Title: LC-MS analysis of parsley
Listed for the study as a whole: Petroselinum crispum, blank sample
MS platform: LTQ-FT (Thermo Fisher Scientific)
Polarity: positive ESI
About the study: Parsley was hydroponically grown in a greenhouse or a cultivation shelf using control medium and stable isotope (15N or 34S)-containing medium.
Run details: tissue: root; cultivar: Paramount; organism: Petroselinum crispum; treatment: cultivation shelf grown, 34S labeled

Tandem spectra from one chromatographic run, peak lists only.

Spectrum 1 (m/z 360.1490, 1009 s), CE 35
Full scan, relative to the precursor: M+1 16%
#m/e	rel. int.
324.9532	100.0
342.9817	57.6
288.9687	17.7
342.3159	14.7
324.0598	14.2
306.8867	14.0
180.0010	5.5
198.0716	5.0
145.0295	5.0
163.0359	4.8

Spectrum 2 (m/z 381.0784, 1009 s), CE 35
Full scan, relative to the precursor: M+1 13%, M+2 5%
#m/e	rel. int.
362.9291	100.0
337.0964	22.3
201.1283	16.7
335.9653	15.8
219.0648	15.4
319.1372	7.5
275.1247	6.8
345.0473	6.4
246.9012	3.1

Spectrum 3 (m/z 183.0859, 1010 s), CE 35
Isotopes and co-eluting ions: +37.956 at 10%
#m/e	rel. int.
164.9988	100.0
146.9866	61.2
129.0378	13.2
142.0145	6.5
111.0173	3.5
99.0018	3.3
68.9448	3.2

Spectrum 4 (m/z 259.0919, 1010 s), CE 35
#m/e	rel. int.
129.9631	100.0

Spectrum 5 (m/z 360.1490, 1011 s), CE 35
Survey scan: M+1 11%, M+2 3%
#m/e	rel. int.
324.9327	100.0
342.8229	82.7
324.2327	23.0
289.1230	13.6
307.0068	9.7
306.3575	8.8
180.0395	6.9
127.0348	6.0
288.3159	5.8
144.8846	5.3

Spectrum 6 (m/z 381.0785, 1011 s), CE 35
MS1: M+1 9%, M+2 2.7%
#m/e	rel. int.
363.0407	100.0
337.1079	26.0
200.9420	20.4
335.9202	19.6
219.0562	16.1
345.1130	14.7
318.9963	9.2
275.0294	9.2
362.0850	8.1

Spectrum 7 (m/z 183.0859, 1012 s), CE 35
#m/e	rel. int.
165.0026	100.0
147.0054	66.9
128.9835	11.3
141.9897	5.0
69.0266	3.8
111.0685	3.5
99.0253	3.2

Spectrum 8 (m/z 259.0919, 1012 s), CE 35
#m/e	rel. int.
129.9394	100.0

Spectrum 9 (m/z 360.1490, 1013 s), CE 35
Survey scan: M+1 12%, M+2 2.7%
#m/e	rel. int.
324.9120	100.0
342.7863	81.2
324.2080	29.2
288.8195	19.8
306.9837	14.0
180.0848	7.4
162.9425	6.0
198.1263	5.9
276.9150	4.8
144.9103	4.8

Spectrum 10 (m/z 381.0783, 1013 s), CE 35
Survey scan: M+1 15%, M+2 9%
#m/e	rel. int.
362.9305	100.0
336.0707	23.9
201.0379	21.9
219.0395	19.0
337.0484	17.3
345.1495	15.9
318.9204	12.8
290.9713	7.7
275.0859	5.9
247.0577	3.5

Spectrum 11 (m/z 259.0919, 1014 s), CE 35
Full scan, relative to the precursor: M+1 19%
#m/e	rel. int.
129.9791	100.0

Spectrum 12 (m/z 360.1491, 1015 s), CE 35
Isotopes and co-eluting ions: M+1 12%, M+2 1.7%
#m/e	rel. int.
324.8908	100.0
342.9177	62.5
342.2561	15.9
324.1439	14.4
289.1333	13.5
258.8757	5.7
198.1275	5.6
307.2382	4.5
127.0114	4.4
276.8591	4.2

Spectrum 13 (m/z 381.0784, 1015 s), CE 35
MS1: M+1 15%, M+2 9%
#m/e	rel. int.
363.1126	100.0
335.8262	25.6
336.9503	25.2
219.0251	19.9
200.9859	19.2
362.3314	14.3
345.0880	12.0
274.9393	12.0
319.1072	8.9
291.0515	4.8

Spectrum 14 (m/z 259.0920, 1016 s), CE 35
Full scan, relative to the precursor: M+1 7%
#m/e	rel. int.
129.9516	100.0

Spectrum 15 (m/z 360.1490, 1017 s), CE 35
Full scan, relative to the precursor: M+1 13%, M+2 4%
#m/e	rel. int.
325.0013	100.0
343.0180	68.4
324.2226	26.2
288.9841	21.4
342.2796	16.1
307.0868	8.3
180.0601	7.0
198.1081	5.6
162.8350	5.2
259.0065	4.6

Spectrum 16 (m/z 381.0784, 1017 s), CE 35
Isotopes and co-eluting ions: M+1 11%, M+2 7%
#m/e	rel. int.
363.0097	100.0
337.1032	29.9
218.9878	19.5
335.9757	16.5
345.1334	16.2
201.0045	16.2
319.1233	13.0
362.3026	12.4
275.0549	8.1
247.1548	4.3

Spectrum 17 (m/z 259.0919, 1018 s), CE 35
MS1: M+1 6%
#m/e	rel. int.
129.9831	100.0

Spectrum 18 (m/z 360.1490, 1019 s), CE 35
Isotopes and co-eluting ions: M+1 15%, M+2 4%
#m/e	rel. int.
325.0231	100.0
342.8604	72.0
324.4032	34.7
288.9754	16.1
342.1217	15.3
307.0200	11.1
198.0441	7.8
180.0618	6.7
127.0239	6.0
276.8609	5.9

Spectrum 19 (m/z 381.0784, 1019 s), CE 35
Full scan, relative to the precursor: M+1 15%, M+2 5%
#m/e	rel. int.
363.0540	100.0
337.0370	26.0
201.0583	19.2
336.0770	17.3
345.0368	14.5
219.0609	12.3
319.1975	11.7
275.0487	10.9
362.1577	7.9
247.1127	5.6

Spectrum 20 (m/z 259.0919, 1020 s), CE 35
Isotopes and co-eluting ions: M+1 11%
#m/e	rel. int.
129.9496	100.0

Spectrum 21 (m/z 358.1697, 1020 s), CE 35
#m/e	rel. int.
295.0184	100.0
340.6628	90.1
258.9523	45.5
294.2878	29.6
208.8633	16.1
339.7558	10.8
258.1730	8.9
114.9816	6.9
226.0053	5.6
314.1570	5.3

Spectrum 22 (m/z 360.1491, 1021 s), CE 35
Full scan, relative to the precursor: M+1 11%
#m/e	rel. int.
325.0386	100.0
342.9469	75.6
324.1992	24.1
289.1019	17.1
342.1042	12.5
307.0262	11.7
276.8087	6.4
198.1267	6.3
180.0406	6.0
162.9810	5.9

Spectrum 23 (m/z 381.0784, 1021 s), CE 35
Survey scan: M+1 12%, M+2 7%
#m/e	rel. int.
363.1238	100.0
201.0376	30.8
219.0135	28.5
336.2104	22.7
337.1106	21.2
362.3403	18.2
345.0503	13.3
319.0492	10.3
275.1361	7.0
291.0336	6.1

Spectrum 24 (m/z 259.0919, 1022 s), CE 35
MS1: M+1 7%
#m/e	rel. int.
129.9738	100.0

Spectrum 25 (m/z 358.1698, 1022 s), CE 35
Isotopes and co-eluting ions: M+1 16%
#m/e	rel. int.
295.0907	100.0
340.7127	49.1
258.9257	46.0
339.7066	16.0
208.7952	12.0
114.9711	11.3
258.0829	11.1
313.8525	7.1
312.1514	4.1
178.9431	4.1

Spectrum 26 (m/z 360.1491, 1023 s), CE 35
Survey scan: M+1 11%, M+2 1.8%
#m/e	rel. int.
324.9791	100.0
342.7631	79.2
289.0466	17.9
324.2029	14.7
306.9544	12.1
198.1188	6.4
179.9450	4.8
258.8784	4.4
127.0126	4.2
341.3443	3.8

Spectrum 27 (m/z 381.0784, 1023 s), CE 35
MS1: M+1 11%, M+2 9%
#m/e	rel. int.
362.9888	100.0
201.0555	31.5
219.0753	29.0
337.0387	28.2
318.9156	13.1
335.9983	11.8
345.1341	10.5
275.0233	9.4
335.0952	8.2
291.0180	3.6

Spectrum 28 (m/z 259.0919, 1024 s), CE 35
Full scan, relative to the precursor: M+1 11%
#m/e	rel. int.
129.9338	100.0

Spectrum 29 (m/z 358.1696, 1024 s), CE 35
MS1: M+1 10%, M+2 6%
#m/e	rel. int.
294.9518	100.0
340.3342	44.7
294.3091	23.6
208.8635	18.8
341.1252	17.4
115.0383	13.3
311.8896	5.6
339.3076	5.3
313.6956	4.8
226.0775	4.7

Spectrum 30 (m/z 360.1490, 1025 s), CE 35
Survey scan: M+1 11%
#m/e	rel. int.
324.8769	100.0
342.8962	72.8
324.1525	19.5
288.8534	17.5
342.2184	11.7
307.0074	10.2
276.7324	7.0
258.8369	6.1
180.0273	5.7
163.0123	5.6

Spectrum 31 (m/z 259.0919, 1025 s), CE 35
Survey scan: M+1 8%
#m/e	rel. int.
129.9508	100.0

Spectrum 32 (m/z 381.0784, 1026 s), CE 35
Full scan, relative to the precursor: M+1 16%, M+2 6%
#m/e	rel. int.
363.0640	100.0
201.0454	40.9
219.0550	38.0
337.0397	31.1
362.4106	26.9
319.0038	17.3
336.1851	13.9
251.0343	8.5
345.2289	7.3
275.0851	5.7

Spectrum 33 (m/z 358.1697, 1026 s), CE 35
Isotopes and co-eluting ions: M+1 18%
#m/e	rel. int.
294.9128	100.0
340.6747	63.9
258.8666	35.4
294.1728	11.9
314.0978	9.6
115.0251	9.2
339.7319	8.3
208.9302	8.0
258.0035	7.4
312.0285	4.5

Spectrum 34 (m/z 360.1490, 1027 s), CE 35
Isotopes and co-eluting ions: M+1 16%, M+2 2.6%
#m/e	rel. int.
324.9844	100.0
342.9936	71.3
324.2472	24.4
289.0907	17.2
306.8348	17.0
342.2807	10.4
276.8548	8.0
162.9501	5.8
198.0347	5.1
144.9600	5.0

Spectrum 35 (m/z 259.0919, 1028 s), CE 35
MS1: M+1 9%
#m/e	rel. int.
129.9378	100.0

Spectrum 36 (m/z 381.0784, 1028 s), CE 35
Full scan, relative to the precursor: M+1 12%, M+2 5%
#m/e	rel. int.
363.1630	100.0
336.9743	25.9
200.9326	21.8
218.9427	18.9
318.9070	9.8
247.0807	9.2
345.0909	8.2
362.2628	8.0
336.1659	7.5
335.0247	6.8

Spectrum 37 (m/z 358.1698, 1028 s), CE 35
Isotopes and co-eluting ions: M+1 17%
#m/e	rel. int.
295.0318	100.0
258.8291	38.2
340.9418	33.1
340.2906	23.3
293.8091	13.0
208.7953	11.9
114.9894	6.8
314.1772	5.6
258.0529	5.6
226.0844	3.6

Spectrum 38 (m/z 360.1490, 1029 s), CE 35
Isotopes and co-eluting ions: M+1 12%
#m/e	rel. int.
325.0397	100.0
342.8840	71.1
324.3193	27.9
288.9126	18.8
306.8569	14.2
342.1997	12.7
258.8763	7.4
276.7620	6.6
180.0374	6.4
162.9842	5.5

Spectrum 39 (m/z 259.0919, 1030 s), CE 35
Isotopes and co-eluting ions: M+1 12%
#m/e	rel. int.
129.9722	100.0

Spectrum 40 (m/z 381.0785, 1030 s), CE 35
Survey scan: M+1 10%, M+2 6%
#m/e	rel. int.
363.0958	100.0
201.0221	39.0
336.9554	38.4
219.0522	30.2
336.0101	16.8
362.2947	16.4
275.2388	12.3
345.0274	11.9
319.0387	10.7
251.1811	6.0

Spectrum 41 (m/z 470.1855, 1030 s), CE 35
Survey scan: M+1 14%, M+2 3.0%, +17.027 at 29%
#m/e	rel. int.
341.1005	100.0
337.9033	59.4
451.7547	44.4
261.8630	26.0
426.4240	15.9
424.2140	15.6
259.1653	8.7
381.4008	8.6
221.9977	7.9
411.0491	7.9

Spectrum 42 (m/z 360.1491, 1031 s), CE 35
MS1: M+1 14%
#m/e	rel. int.
324.9249	100.0
342.7830	83.4
288.9565	20.4
306.7321	12.4
324.2066	11.7
180.1161	5.4
162.9454	5.1
198.0680	5.1
341.9810	4.7
127.0503	4.7

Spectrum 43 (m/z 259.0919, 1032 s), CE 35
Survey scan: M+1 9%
#m/e	rel. int.
129.9652	100.0

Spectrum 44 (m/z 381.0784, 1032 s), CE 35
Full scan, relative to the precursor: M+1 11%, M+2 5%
#m/e	rel. int.
362.9370	100.0
200.9351	26.9
218.9903	26.1
337.0354	20.4
336.1305	9.9
344.9603	9.3
319.2921	6.4
275.0801	5.0
335.0992	3.7

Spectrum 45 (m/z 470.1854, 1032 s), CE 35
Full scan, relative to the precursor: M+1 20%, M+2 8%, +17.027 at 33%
#m/e	rel. int.
341.2433	100.0
337.8751	45.6
424.1473	43.6
261.8713	40.2
451.8757	24.1
308.3766	17.6
438.0641	13.3
132.9055	13.3
434.1794	12.2
406.2975	11.8

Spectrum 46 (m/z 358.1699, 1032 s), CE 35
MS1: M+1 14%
#m/e	rel. int.
295.0872	100.0
340.6841	66.0
258.7897	45.6
294.3578	19.8
208.9361	18.8
339.7907	16.7
312.1333	9.8
114.9306	7.6
258.0642	6.3
314.2106	5.4

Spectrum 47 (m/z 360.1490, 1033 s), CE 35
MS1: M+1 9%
#m/e	rel. int.
325.0428	100.0
342.9240	70.9
324.4019	27.4
289.0689	21.0
342.2155	19.7
306.9641	12.0
127.0155	6.4
198.0922	6.2
162.9340	6.1
144.9486	5.6

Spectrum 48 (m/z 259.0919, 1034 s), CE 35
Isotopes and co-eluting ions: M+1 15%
#m/e	rel. int.
129.9595	100.0

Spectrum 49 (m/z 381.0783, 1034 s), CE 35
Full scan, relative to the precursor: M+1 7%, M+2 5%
#m/e	rel. int.
363.0984	100.0
219.0499	42.0
200.9908	39.8
362.1872	33.4
344.9765	16.6
336.0753	15.2
319.0972	11.5
337.1733	10.5
251.1107	10.4
275.0571	8.2

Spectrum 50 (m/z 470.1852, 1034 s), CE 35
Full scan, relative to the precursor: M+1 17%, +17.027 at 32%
#m/e	rel. int.
341.1683	100.0
337.9348	38.3
261.9825	31.9
295.2570	23.3
167.1656	20.9
451.4355	19.8
299.1881	19.7
454.8222	19.4
434.1635	19.0
404.8392	16.9

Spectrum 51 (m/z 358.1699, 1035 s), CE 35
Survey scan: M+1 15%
#m/e	rel. int.
294.9479	100.0
258.8985	28.3
294.3254	14.5
209.0068	12.6
258.1824	9.5
312.3186	8.6
114.9783	7.8
314.0553	7.2
150.0609	3.3

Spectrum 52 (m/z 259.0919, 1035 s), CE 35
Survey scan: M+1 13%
#m/e	rel. int.
129.9599	100.0

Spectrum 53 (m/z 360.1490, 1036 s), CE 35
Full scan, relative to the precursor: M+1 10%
#m/e	rel. int.
325.0335	100.0
342.9405	78.1
324.3723	30.6
342.2273	29.1
289.0902	18.9
306.9394	14.0
163.0249	7.1
198.0912	6.6
145.0048	6.0
180.0244	5.6

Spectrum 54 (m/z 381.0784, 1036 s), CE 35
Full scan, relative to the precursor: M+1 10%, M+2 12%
#m/e	rel. int.
363.0818	100.0
219.0157	36.7
201.0348	30.9
336.1788	25.6
337.0320	17.0
362.0415	11.9
319.0747	11.3
345.1420	7.7
247.0553	6.6
334.2743	5.1

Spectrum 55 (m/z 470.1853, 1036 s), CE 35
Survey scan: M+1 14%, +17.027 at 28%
#m/e	rel. int.
341.1729	100.0
262.0797	70.2
338.1171	68.7
451.7588	43.5
244.0197	22.7
452.3665	22.0
373.6599	19.1
289.1468	18.6
453.2795	17.2
378.0370	16.4

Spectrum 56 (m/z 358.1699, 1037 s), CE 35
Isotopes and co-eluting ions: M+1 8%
#m/e	rel. int.
294.8231	100.0
340.8048	44.5
258.9412	28.3
209.0174	12.1
115.0127	7.7
258.1780	6.5
312.1086	5.5
314.0411	4.5
225.9612	3.9
178.9845	3.3

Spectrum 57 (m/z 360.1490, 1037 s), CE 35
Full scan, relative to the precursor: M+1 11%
#m/e	rel. int.
324.8173	100.0
342.9177	56.3
288.8048	15.7
341.9016	13.7
306.8177	10.7
180.0183	6.8
198.0018	4.8
276.7064	4.5
162.9778	3.7
258.8334	3.5

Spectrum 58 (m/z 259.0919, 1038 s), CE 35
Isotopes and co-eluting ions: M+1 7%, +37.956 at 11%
#m/e	rel. int.
129.9463	100.0

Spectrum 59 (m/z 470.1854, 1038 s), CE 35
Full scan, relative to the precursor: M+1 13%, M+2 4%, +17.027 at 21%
#m/e	rel. int.
341.0453	100.0
337.8512	48.5
381.2133	31.2
261.9992	31.2
451.7511	29.6
424.0836	18.5
382.2456	13.5
434.2791	11.8
323.1372	9.7
295.1512	7.8

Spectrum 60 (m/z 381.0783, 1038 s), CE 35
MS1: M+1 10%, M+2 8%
#m/e	rel. int.
363.0863	100.0
219.0529	35.7
201.0229	34.3
362.0871	22.6
337.1284	17.2
344.8382	11.3
336.0158	9.8
319.0701	9.2
275.0878	7.5
251.1669	6.6

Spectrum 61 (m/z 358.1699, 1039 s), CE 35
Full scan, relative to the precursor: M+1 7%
#m/e	rel. int.
294.9562	100.0
340.7466	53.5
258.7261	34.0
339.9814	14.2
294.3378	13.6
208.8271	11.6
257.9951	6.8
114.9175	6.4
314.0518	4.0
150.0067	3.6

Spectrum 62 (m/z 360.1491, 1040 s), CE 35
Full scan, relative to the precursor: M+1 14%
#m/e	rel. int.
324.9055	100.0
342.9871	66.5
342.0901	26.2
324.2952	24.1
288.9400	19.8
307.0038	14.0
198.1080	7.8
258.8840	6.7
276.8178	6.3
179.9794	5.6

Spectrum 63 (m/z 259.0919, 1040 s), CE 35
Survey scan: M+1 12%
#m/e	rel. int.
129.9498	100.0

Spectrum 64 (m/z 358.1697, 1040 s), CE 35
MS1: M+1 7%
#m/e	rel. int.
294.9491	100.0
340.6717	61.5
258.8974	26.5
294.2015	13.1
208.7856	11.2
114.9701	9.2
258.2328	8.3
339.7493	6.9
178.7953	4.6
311.9941	4.2

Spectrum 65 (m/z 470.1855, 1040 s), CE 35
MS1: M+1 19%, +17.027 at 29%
#m/e	rel. int.
341.0452	100.0
338.0100	43.4
452.3502	35.6
261.9206	27.4
295.1197	23.0
424.0204	21.9
380.2367	17.5
339.7000	13.8
356.1518	12.2
446.7041	12.2

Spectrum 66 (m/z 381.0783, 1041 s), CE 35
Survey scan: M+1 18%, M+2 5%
#m/e	rel. int.
363.1697	100.0
219.0301	66.0
362.4008	65.8
200.9648	55.8
336.0544	51.8
345.1232	21.6
337.0124	19.9
319.0434	14.8
275.0857	10.1
251.1532	9.3

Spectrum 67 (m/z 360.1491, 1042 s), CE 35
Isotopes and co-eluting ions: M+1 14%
#m/e	rel. int.
324.9712	100.0
342.7334	90.2
324.0995	18.5
288.9888	16.2
306.8181	13.7
276.7005	7.8
180.0203	5.7
258.9664	5.2
126.9915	4.5
198.0256	4.4

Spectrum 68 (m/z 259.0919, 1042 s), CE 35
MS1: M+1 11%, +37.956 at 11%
#m/e	rel. int.
129.9512	100.0

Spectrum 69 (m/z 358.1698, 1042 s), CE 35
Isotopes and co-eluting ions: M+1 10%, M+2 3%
#m/e	rel. int.
295.0997	100.0
340.7071	59.8
258.7692	33.8
294.3163	16.5
209.0741	9.2
114.9645	7.9
258.0564	7.7
178.8943	4.8
150.1043	3.7
226.1570	3.2

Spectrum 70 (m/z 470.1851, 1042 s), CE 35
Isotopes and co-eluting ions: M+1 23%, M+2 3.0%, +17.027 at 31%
#m/e	rel. int.
341.1189	100.0
337.8452	78.4
424.2042	38.3
261.7400	23.6
384.1067	20.2
294.9418	17.2
292.1640	15.6
258.7795	14.2
452.0283	13.5
440.0957	12.9

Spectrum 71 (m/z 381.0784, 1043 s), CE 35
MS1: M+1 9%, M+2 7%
#m/e	rel. int.
363.1275	100.0
201.0439	59.9
362.2875	37.4
219.0532	34.0
336.1466	22.4
337.1270	21.5
319.1242	18.7
345.0619	13.1
251.0984	11.6
335.1788	10.5

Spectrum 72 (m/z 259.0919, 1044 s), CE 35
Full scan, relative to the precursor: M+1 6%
#m/e	rel. int.
129.9925	100.0

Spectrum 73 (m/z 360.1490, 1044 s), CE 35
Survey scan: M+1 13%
#m/e	rel. int.
324.8663	100.0
342.9553	69.7
342.2188	25.1
288.9482	20.8
324.1915	20.7
306.8592	12.3
180.0394	8.8
145.0452	6.4
198.1045	6.2
276.8868	5.6

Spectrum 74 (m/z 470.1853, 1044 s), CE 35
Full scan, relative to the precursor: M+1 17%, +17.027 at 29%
#m/e	rel. int.
341.0658	100.0
337.9988	45.7
261.9908	44.8
258.9946	28.0
290.0879	25.2
297.3355	22.1
433.9895	21.4
423.8376	15.9
378.0832	13.8
245.0202	13.0

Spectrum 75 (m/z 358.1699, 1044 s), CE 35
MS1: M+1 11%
#m/e	rel. int.
295.0294	100.0
340.7407	50.7
258.9001	29.2
294.2877	17.7
208.8431	14.7
339.8784	13.3
114.9719	8.3
257.9951	6.7

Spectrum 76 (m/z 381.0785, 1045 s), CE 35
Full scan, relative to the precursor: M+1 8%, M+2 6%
#m/e	rel. int.
363.0683	100.0
219.0471	41.8
200.9247	39.5
362.3698	22.7
337.0388	17.4
335.1591	12.5
319.0084	12.2
336.1985	10.4
345.1405	10.2
334.2170	5.4

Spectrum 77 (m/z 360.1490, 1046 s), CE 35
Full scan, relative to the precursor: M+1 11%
#m/e	rel. int.
325.0004	100.0
342.8858	78.5
324.3300	33.7
289.0681	22.0
342.2827	19.9
306.9157	12.2
180.0679	8.3
162.9529	6.8
314.1431	5.8
276.9099	5.8

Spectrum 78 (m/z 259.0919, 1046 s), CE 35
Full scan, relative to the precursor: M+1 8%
#m/e	rel. int.
129.9896	100.0

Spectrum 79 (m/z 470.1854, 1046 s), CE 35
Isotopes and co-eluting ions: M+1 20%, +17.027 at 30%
#m/e	rel. int.
340.8747	100.0
337.9719	88.6
295.0760	22.9
243.9682	17.2
378.3174	12.5
242.2006	11.0
323.2747	9.5
424.0452	9.0
451.5150	9.0
290.3635	8.6

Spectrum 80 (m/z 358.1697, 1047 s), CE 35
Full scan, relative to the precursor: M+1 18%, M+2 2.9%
#m/e	rel. int.
294.9216	100.0
340.8556	51.1
258.7573	32.7
208.8593	11.4
339.9211	10.5
115.0517	4.0
257.8520	3.7
162.9322	3.5

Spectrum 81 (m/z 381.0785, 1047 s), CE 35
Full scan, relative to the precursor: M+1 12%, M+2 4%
#m/e	rel. int.
363.1323	100.0
219.0036	50.3
201.0343	36.0
336.0136	32.7
337.1273	22.4
361.9793	13.2
345.1830	12.9
275.0085	11.4
319.0916	9.9
251.1505	7.9

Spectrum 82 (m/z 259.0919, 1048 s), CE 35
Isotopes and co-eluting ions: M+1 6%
#m/e	rel. int.
129.9555	100.0

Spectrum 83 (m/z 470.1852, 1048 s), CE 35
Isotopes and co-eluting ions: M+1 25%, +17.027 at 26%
#m/e	rel. int.
337.8852	100.0
341.1378	75.3
262.0972	64.6
424.1760	38.5
451.2605	26.1
461.1726	20.1
294.8358	15.9
182.1478	11.0
405.3285	8.5
300.2400	8.1

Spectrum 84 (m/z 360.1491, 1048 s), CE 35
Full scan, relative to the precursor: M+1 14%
#m/e	rel. int.
324.7940	100.0
342.8168	64.4
288.9407	17.8
306.7740	11.9
342.2032	9.1
162.8958	6.2
179.9251	5.4
198.0327	4.1
258.8705	3.8
127.0108	3.3

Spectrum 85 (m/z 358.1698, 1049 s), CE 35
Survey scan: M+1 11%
#m/e	rel. int.
294.9474	100.0
258.8158	36.8
294.2154	16.5
208.9214	12.8
114.9076	7.0
258.1124	6.0
178.9969	3.9
226.0306	3.5
312.1755	3.1

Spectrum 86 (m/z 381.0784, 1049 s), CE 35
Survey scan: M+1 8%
#m/e	rel. int.
363.0599	100.0
219.0768	46.5
200.9330	38.6
362.2236	35.7
336.0767	19.6
337.0750	19.5
274.9233	7.9
334.7230	7.1
318.9791	6.8
293.1989	6.0

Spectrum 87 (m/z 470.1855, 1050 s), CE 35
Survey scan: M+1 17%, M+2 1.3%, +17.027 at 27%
#m/e	rel. int.
338.0473	100.0
341.0953	61.5
258.7704	24.5
295.1030	21.6
262.1337	19.9
424.0247	17.5
340.1890	14.7
261.3172	11.6
290.2389	9.5
451.3960	9.0

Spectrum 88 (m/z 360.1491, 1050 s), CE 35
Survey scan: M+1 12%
#m/e	rel. int.
324.9111	100.0
342.9872	70.5
341.8990	15.1
289.0709	13.7
306.8607	10.1
324.1198	8.9
180.0381	7.2
258.8241	6.4
163.0517	5.1
295.0625	4.7

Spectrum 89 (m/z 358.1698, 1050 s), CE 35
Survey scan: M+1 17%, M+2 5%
#m/e	rel. int.
294.9769	100.0
258.7745	39.9
340.2156	33.6
340.9641	31.1
294.3515	24.6
209.0184	9.4
114.9801	7.5
312.0361	4.1
226.0591	3.8

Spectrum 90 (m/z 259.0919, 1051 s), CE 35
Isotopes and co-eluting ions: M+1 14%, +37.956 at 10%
#m/e	rel. int.
129.9647	100.0

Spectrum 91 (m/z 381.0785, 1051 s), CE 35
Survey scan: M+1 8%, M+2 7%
#m/e	rel. int.
363.0135	100.0
201.0669	34.4
219.0278	32.9
344.9940	14.9
334.9436	10.1
337.1553	10.0
275.0652	9.3
317.9802	8.6
319.1509	6.9
335.9975	6.3

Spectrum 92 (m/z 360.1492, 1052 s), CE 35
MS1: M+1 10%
#m/e	rel. int.
324.7947	100.0
343.0193	48.2
342.2249	23.5
289.1197	12.3
306.8821	9.5
198.1012	6.1
126.9805	4.6
162.9906	4.4
179.9863	4.3
314.0068	3.4

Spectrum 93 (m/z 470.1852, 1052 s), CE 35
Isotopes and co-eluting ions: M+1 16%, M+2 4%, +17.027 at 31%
#m/e	rel. int.
337.9636	100.0
341.1385	85.6
261.7864	48.0
291.8180	24.7
452.1777	17.7
340.3242	14.5
378.9741	14.1
295.0351	14.1
397.7293	11.5
365.2876	11.3

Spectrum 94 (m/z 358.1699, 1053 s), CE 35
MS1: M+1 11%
#m/e	rel. int.
294.8571	100.0
340.7389	37.7
258.8180	34.2
208.8598	13.5
339.9693	8.0
114.9555	5.6

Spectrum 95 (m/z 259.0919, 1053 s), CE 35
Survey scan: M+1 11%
#m/e	rel. int.
129.9849	100.0

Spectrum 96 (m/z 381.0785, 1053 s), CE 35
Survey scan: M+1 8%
#m/e	rel. int.
363.1601	100.0
201.0419	69.7
362.2742	60.3
219.0674	52.0
344.9083	23.6
336.1170	19.8
337.0185	15.1
251.0514	12.6
290.9188	12.4
335.3187	9.5

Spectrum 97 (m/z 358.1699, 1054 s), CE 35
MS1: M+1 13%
#m/e	rel. int.
294.9810	100.0
340.7575	51.6
258.8582	39.9
208.8297	12.5
339.9369	8.7
115.0440	7.8
258.1013	4.7
226.0886	4.1

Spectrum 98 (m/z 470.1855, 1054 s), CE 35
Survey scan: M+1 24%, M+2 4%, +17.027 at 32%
#m/e	rel. int.
340.8449	100.0
337.8187	99.7
294.9239	47.9
424.1163	36.9
261.9314	30.2
437.4733	27.3
222.1413	21.9
378.3305	21.6
451.9969	21.4
451.2204	20.0

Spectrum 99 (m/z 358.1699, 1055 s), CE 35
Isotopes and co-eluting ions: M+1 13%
#m/e	rel. int.
325.0127	100.0
342.9688	87.4
324.3577	31.9
288.9611	21.6
306.9064	13.9
342.0252	13.0
294.8534	9.0
180.0200	8.8
258.8084	7.1
197.9779	6.9

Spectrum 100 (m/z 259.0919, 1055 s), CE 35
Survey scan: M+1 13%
#m/e	rel. int.
129.9641	100.0
